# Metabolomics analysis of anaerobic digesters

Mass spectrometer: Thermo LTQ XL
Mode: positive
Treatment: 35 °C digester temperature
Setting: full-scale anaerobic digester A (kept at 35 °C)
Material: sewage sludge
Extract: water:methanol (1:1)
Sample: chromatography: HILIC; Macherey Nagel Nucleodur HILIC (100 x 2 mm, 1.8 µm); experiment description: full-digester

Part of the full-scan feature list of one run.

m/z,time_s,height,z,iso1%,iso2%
118.086,785,2.1e4,-,-,-
286.102,785,1.9e4,-,-,-
164.097,785,1.6e4,-,-,-
324.076,785,1.5e4,-,-,-
286.044,785,9.0e3,-,-,-
88.075,786,2.2e5,-,-,-
595.198,786,1.1e4,-,-,-
391.284,787,1.1e4,-,-,-
325.049,787,9.3e3,-,-,-
165.109,787,3.3e5,-,-,-
164.098,787,2.0e4,-,-,-
269.101,787,1.6e4,-,-,-
286.136,787,1.4e4,-,-,-
75.099,788,1.3e4,-,-,-
81.987,789,3.5e4,-,-,-
594.205,789,1.5e4,-,-,-
345.170,789,1.1e4,-,-,-
164.103,790,4.3e4,-,-,-
124.087,791,1.8e4,-,-,-
101.070,791,1.6e4,-,-,-
164.125,791,1.4e4,-,-,-
168.122,791,1.2e4,-,-,-
98.918,791,1.1e4,-,-,-
204.141,792,3.4e4,-,-,-
326.067,793,5.0e4,-,-,-
243.287,794,1.0e4,-,-,-
217.105,794,8.8e3,-,-,-
279.159,795,1.9e4,-,-,-
294.895,795,1.0e4,-,-,-
120.966,795,2.7e5,-,-,-
286.107,795,5.6e4,-,-,-
164.171,795,2.7e4,-,-,-
118.086,795,1.6e4,-,-,-
463.302,795,1.4e4,-,-,-
192.141,796,1.7e5,1,9,-
164.049,796,2.3e4,-,-,-
96.922,796,1.9e4,-,-,-
164.090,796,1.6e4,-,-,-
164.131,796,1.4e4,-,-,-
164.087,796,1.1e4,-,-,-
242.087,797,4.4e4,-,-,-
196.918,797,1.8e4,-,-,-
88.075,800,2.1e5,-,-,-
98.975,800,1.7e4,-,-,-
180.978,801,2.5e5,-,-,-
158.996,801,2.0e5,-,-,-
286.098,801,1.6e4,-,-,-
131.117,802,5.0e4,-,-,-
200.018,802,2.3e4,-,-,-
222.152,802,1.8e4,-,-,-
64.017,802,1.3e4,-,-,-
406.064,802,1.2e4,-,-,-
385.085,802,8.9e3,-,-,-
200.019,802,2.7e4,-,-,-
98.975,802,2.6e4,-,-,-
178.125,803,8.6e4,-,-,-
286.107,803,3.9e4,-,-,-
278.955,803,3.9e4,-,-,-
167.110,803,1.8e4,-,-,-
140.000,803,1.2e4,-,-,-
222.005,804,7.1e4,-,-,-
286.121,804,4.3e4,-,-,-
200.027,804,2.6e4,-,-,-
82.026,804,2.0e4,-,-,-
324.062,804,1.5e4,-,-,-
89.071,804,1.1e4,-,-,-
105.042,805,4.2e4,-,-,-
288.119,805,1.8e4,-,-,-
158.984,805,1.5e4,-,-,-
163.133,805,9.5e3,-,-,-
135.101,805,9.2e3,-,-,-
217.104,805,9.1e3,-,-,-
255.989,805,8.6e3,-,-,-
146.093,806,2.8e4,-,-,-
286.123,806,2.7e4,-,-,-
165.107,806,2.4e4,-,-,-
141.113,806,1.0e4,-,-,-
420.970,807,1.4e4,-,-,-
638.905,807,9.0e3,-,-,-
317.989,807,8.4e3,-,-,-
150.094,809,1.5e4,-,-,-
164.126,809,1.4e4,-,-,-
139.991,809,1.0e4,-,-,-
360.958,809,9.8e3,-,-,-
268.097,810,3.6e4,-,-,-
237.978,810,8.9e3,-,-,-
316.960,810,8.7e3,-,-,-
158.996,811,2.2e5,-,-,-
114.091,811,2.0e4,-,-,-
267.172,811,1.1e4,-,-,-
123.091,812,1.8e5,-,-,-
159.970,812,1.7e4,-,-,-
59.061,812,1.4e4,-,-,-
200.042,812,1.1e4,-,-,-
325.073,813,4.9e4,-,-,-
288.119,813,1.7e4,-,-,-
294.929,813,1.4e4,-,-,-
100.112,813,8.7e3,-,-,-
240.999,814,8.6e4,-,-,-
200.996,814,5.9e4,-,-,-
